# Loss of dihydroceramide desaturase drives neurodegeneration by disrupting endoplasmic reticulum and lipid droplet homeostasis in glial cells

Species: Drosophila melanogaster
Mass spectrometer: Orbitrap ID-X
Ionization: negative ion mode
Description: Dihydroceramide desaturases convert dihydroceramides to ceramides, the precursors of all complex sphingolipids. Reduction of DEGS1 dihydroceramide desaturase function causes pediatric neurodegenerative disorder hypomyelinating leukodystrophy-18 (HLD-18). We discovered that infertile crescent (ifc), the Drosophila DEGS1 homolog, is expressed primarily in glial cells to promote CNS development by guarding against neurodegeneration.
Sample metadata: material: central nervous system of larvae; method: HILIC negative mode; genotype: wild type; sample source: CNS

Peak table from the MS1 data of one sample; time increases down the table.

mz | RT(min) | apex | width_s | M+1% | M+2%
129.019 | 1.13 | 1.0e4 | 8 | - | -
82.030 | 1.13 | 9.8e3 | 7 | - | -
203.092 | 1.13 | 7.8e3 | 7 | - | -
137.035 | 1.13 | 5.7e3 | 7 | - | -
185.154 | 1.13 | 4.7e3 | 10 | - | -
87.045 | 1.16 | 2.5e4 | 5 | - | -
151.040 | 1.16 | 1.3e4 | 7 | - | -
111.020 | 1.16 | 9.5e3 | 7 | - | -
133.041 | 1.16 | 6.9e3 | 8 | - | -
112.004 | 1.16 | 6.5e3 | 9 | - | -
118.041 | 1.16 | 6.2e3 | 7 | - | -
99.926 | 1.16 | 4.5e3 | 12 | - | -
181.052 | 1.16 | 4.5e3 | 7 | - | -
164.071 | 1.16 | 3.8e3 | 23 | - | -
144.020 | 1.16 | 2.8e3 | 10 | - | -
213.186 | 1.16 | 2.8e3 | 7 | - | -
95.980 | 1.19 | 2.0e4 | 21 | 15 | -
162.024 | 1.19 | 1.3e4 | 10 | - | -
145.087 | 1.19 | 1.3e4 | 7 | - | -
112.051 | 1.19 | 1.3e4 | 9 | - | -
116.035 | 1.19 | 1.2e4 | 7 | - | -
138.031 | 1.19 | 1.0e4 | 9 | - | -
161.082 | 1.19 | 9.9e3 | 7 | - | -
217.108 | 1.19 | 9.6e3 | 7 | - | -
117.019 | 1.19 | 7.6e3 | 9 | - | -
189.113 | 1.19 | 7.1e3 | 7 | - | -
159.031 | 1.19 | 5.7e3 | 7 | - | -
125.900 | 1.19 | 5.6e3 | 12 | - | -
93.019 | 1.19 | 5.4e3 | 7 | - | -
728.562 | 1.19 | 4.4e3 | 7 | - | -
162.067 | 1.19 | 4.2e3 | 12 | - | -
127.051 | 1.19 | 4.0e3 | 14 | - | -
144.066 | 1.19 | 3.4e3 | 7 | - | -
199.061 | 1.19 | 3.3e3 | 9 | - | -
134.061 | 1.19 | 3.3e3 | 7 | - | -
297.152 | 1.19 | 2.7e3 | 9 | - | -
146.036 | 1.19 | 2.5e3 | 11 | - | -
237.062 | 1.22 | 2.1e4 | 9 | - | -
73.029 | 1.22 | 1.9e4 | 10 | - | -
201.113 | 1.22 | 1.1e4 | 12 | - | -
155.046 | 1.22 | 9.9e3 | 5 | - | -
119.035 | 1.22 | 7.8e3 | 7 | - | -
71.014 | 1.22 | 7.7e3 | 7 | - | -
215.129 | 1.22 | 7.2e3 | 8 | - | -
160.061 | 1.22 | 7.2e3 | 7 | - | -
201.077 | 1.22 | 6.8e3 | 10 | - | -
173.045 | 1.22 | 6.6e3 | 9 | - | -
231.088 | 1.22 | 6.4e3 | 9 | - | -
131.061 | 1.22 | 6.0e3 | 9 | - | -
136.040 | 1.22 | 3.9e3 | 9 | - | -
144.030 | 1.22 | 2.5e3 | 7 | - | -
174.956 | 1.25 | 1.5e4 | 7 | - | -
215.056 | 1.25 | 1.2e4 | 7 | - | -
127.076 | 1.25 | 1.0e4 | 5 | - | -
156.041 | 1.25 | 9.9e3 | 5 | - | -
205.072 | 1.25 | 9.7e3 | 9 | - | -
96.970 | 1.25 | 8.8e3 | 12 | - | -
170.997 | 1.25 | 7.9e3 | 9 | - | -
154.026 | 1.25 | 7.2e3 | 7 | - | -
100.985 | 1.25 | 6.2e3 | 9 | - | -
161.045 | 1.25 | 5.5e3 | 16 | - | -
77.013 | 1.25 | 5.2e3 | 12 | - | -
154.947 | 1.25 | 5.0e3 | 9 | - | -
172.957 | 1.25 | 5.0e3 | 7 | - | -
184.061 | 1.25 | 3.9e3 | 7 | - | -
165.030 | 1.25 | 3.2e3 | 11 | - | -
144.975 | 1.25 | 3.0e3 | 12 | - | -
147.030 | 1.28 | 1.7e4 | 11 | - | -
163.033 | 1.28 | 9.3e3 | 9 | - | -
115.002 | 1.28 | 5.3e3 | 16 | - | -
115.051 | 1.31 | 3.4e3 | 9 | - | -
194.906 | 1.34 | 1.7e4 | 16 | - | -
154.947 | 1.34 | 1.5e4 | 15 | - | -
172.958 | 1.34 | 1.3e4 | 15 | - | -
142.051 | 1.34 | 4.0e3 | 13 | - | -
117.019 | 1.34 | 3.9e3 | 7 | - | -
195.906 | 1.34 | 2.8e3 | 13 | - | -
276.931 | 1.34 | 2.8e3 | 7 | - | -
232.925 | 1.34 | 2.7e3 | 18 | - | -
127.897 | 1.34 | 1.8e3 | 24 | - | -
100.986 | 1.37 | 6.0e3 | 20 | - | -
118.041 | 1.37 | 3.7e3 | 11 | - | -
94.013 | 1.40 | 2.4e3 | 7 | - | -
131.061 | 1.43 | 1.2e4 | 18 | - | -
134.047 | 1.43 | 1.1e4 | 13 | - | -
108.995 | 1.43 | 6.7e3 | 20 | - | -
102.056 | 1.43 | 5.5e3 | 16 | - | -
148.040 | 1.43 | 5.0e3 | 7 | - | -
235.954 | 1.43 | 4.5e3 | 22 | - | -
85.004 | 1.43 | 3.3e3 | 16 | - | -
108.020 | 1.43 | 2.8e3 | 18 | - | -
181.014 | 1.43 | 2.7e3 | 9 | - | -
122.025 | 1.43 | 1.9e3 | 15 | - | -
145.050 | 1.43 | 1.8e3 | 9 | - | -
336.899 | 1.46 | 3.9e3 | 18 | - | -
157.052 | 1.46 | 3.5e3 | 15 | - | -
205.160 | 1.46 | 3.5e3 | 13 | - | -
136.040 | 1.46 | 2.6e3 | 15 | - | -
100.040 | 1.46 | 2.4e3 | 18 | - | -
819.561 | 1.46 | 2.2e3 | 18 | - | -
255.229 | 1.49 | 2.0e4 | 18 | - | -
104.024 | 1.49 | 9.8e3 | 13 | - | -
88.040 | 1.49 | 8.0e3 | 13 | - | -
109.039 | 1.49 | 7.0e3 | 13 | - | -
171.139 | 1.49 | 6.2e3 | 7 | - | -
99.045 | 1.49 | 4.7e3 | 15 | - | -
101.061 | 1.49 | 4.7e3 | 9 | - | -
135.045 | 1.49 | 4.4e3 | 11 | - | -
185.155 | 1.49 | 2.6e3 | 11 | - | -
94.030 | 1.49 | 2.1e3 | 15 | - | -
170.035 | 1.49 | 2.0e3 | 13 | - | -
135.056 | 1.49 | 1.8e3 | 13 | - | -
98.025 | 1.52 | 2.2e4 | 30 | - | -
82.030 | 1.52 | 1.0e4 | 11 | - | -
118.041 | 1.52 | 8.3e3 | 20 | - | -
116.072 | 1.52 | 7.6e3 | 29 | - | -
114.056 | 1.52 | 6.9e3 | 22 | - | -
105.046 | 1.52 | 6.5e3 | 9 | - | -
68.013 | 1.52 | 6.4e3 | 11 | - | -
118.051 | 1.52 | 6.1e3 | 22 | - | -
181.052 | 1.52 | 4.7e3 | 11 | - | -
171.103 | 1.52 | 4.4e3 | 13 | - | -
79.030 | 1.52 | 4.2e3 | 11 | - | -
115.076 | 1.52 | 3.9e3 | 15 | - | -
87.045 | 1.52 | 3.7e3 | 13 | - | -
124.040 | 1.52 | 3.4e3 | 18 | - | -
117.046 | 1.52 | 3.3e3 | 52 | - | -
112.040 | 1.52 | 3.2e3 | 13 | - | -
154.087 | 1.52 | 3.0e3 | 7 | - | -
81.046 | 1.52 | 2.9e3 | 20 | - | -
132.056 | 1.52 | 2.8e3 | 9 | - | -
136.943 | 1.52 | 2.7e3 | 9 | - | -
221.155 | 1.52 | 2.0e3 | 130 | - | -
275.935 | 1.52 | 1.8e3 | 20 | - | -
143.035 | 1.55 | 2.3e4 | 25 | 7 | -
178.051 | 1.55 | 1.5e4 | 31 | - | -
121.028 | 1.55 | 1.0e4 | 9 | - | -
137.940 | 1.55 | 9.4e3 | 7 | - | -
80.965 | 1.55 | 9.2e3 | 31 | - | -
112.051 | 1.55 | 8.7e3 | 25 | - | -
111.020 | 1.55 | 7.9e3 | 13 | - | -
96.970 | 1.55 | 7.8e3 | 18 | - | -
96.009 | 1.55 | 7.2e3 | 18 | - | -
108.020 | 1.55 | 5.8e3 | 16 | - | -
144.057 | 1.55 | 4.8e3 | 16 | - | -
726.547 | 1.55 | 4.3e3 | 13 | - | -
688.493 | 1.55 | 3.8e3 | 13 | - | -
205.867 | 1.55 | 3.6e3 | 9 | - | -
144.975 | 1.55 | 3.5e3 | 13 | - | -
86.025 | 1.55 | 3.3e3 | 45 | - | -
142.087 | 1.55 | 2.3e3 | 9 | - | -
197.958 | 1.55 | 2.1e3 | 18 | - | -
72.993 | 1.55 | 2.1e3 | 11 | - | -
114.934 | 1.58 | 1.8e4 | 22 | - | -
165.016 | 1.58 | 1.4e4 | 9 | - | -
141.021 | 1.58 | 1.3e4 | 25 | - | -
198.954 | 1.58 | 1.1e4 | 13 | - | -
114.934 | 1.58 | 6.4e3 | 9 | - | -
146.966 | 1.58 | 5.1e3 | 7 | - | -
237.092 | 1.58 | 4.9e3 | 16 | - | -
339.927 | 1.58 | 4.9e3 | 11 | - | -
148.051 | 1.58 | 4.6e3 | 14 | - | -
110.940 | 1.58 | 4.6e3 | 7 | - | -
253.087 | 1.58 | 4.5e3 | 38 | - | -
142.041 | 1.58 | 3.9e3 | 13 | - | -
744.556 | 1.58 | 3.8e3 | 20 | 49 | -
203.869 | 1.58 | 3.3e3 | 14 | - | -
164.072 | 1.58 | 3.3e3 | 9 | - | -
105.936 | 1.58 | 3.1e3 | 7 | - | -
741.528 | 1.58 | 2.6e3 | 14 | - | -
155.036 | 1.58 | 2.4e3 | 47 | - | -
135.971 | 1.58 | 2.3e3 | 20 | - | -
157.040 | 1.58 | 2.1e3 | 69 | - | -
157.052 | 1.61 | 1.5e4 | 11 | - | -
687.547 | 1.61 | 9.3e3 | 13 | 40 | -
339.200 | 1.61 | 7.5e3 | 27 | - | -
136.051 | 1.61 | 4.9e3 | 13 | - | -
118.927 | 1.61 | 3.9e3 | 14 | - | -
176.046 | 1.61 | 3.9e3 | 20 | - | -
160.015 | 1.61 | 3.6e3 | 14 | - | -
94.006 | 1.61 | 2.7e3 | 16 | - | -
168.020 | 1.61 | 2.3e3 | 16 | - | -
182.036 | 1.61 | 2.0e3 | 47 | - | -
171.065 | 1.64 | 2.5e4 | 11 | - | -
116.025 | 1.64 | 2.0e4 | 16 | - | -
273.077 | 1.64 | 1.9e4 | 9 | - | -
87.008 | 1.64 | 1.4e4 | 5 | - | -
159.031 | 1.64 | 1.2e4 | 14 | - | -
657.499 | 1.64 | 4.9e3 | 9 | 59 | -
194.047 | 1.64 | 2.2e3 | 18 | - | -
357.938 | 1.64 | 2.0e3 | 11 | - | -
200.002 | 1.64 | 1.8e3 | 11 | - | -
185.012 | 1.64 | 1.8e3 | 7 | - | -
659.516 | 1.67 | 1.9e4 | 13 | 42 | 10
129.055 | 1.67 | 4.1e3 | 13 | - | -
120.020 | 1.67 | 3.5e3 | 11 | - | -
154.041 | 1.67 | 2.0e3 | 14 | - | -
631.485 | 1.70 | 2.3e4 | 9 | - | -
325.184 | 1.70 | 1.8e4 | 18 | 18 | -
129.019 | 1.70 | 4.9e3 | 18 | - | -
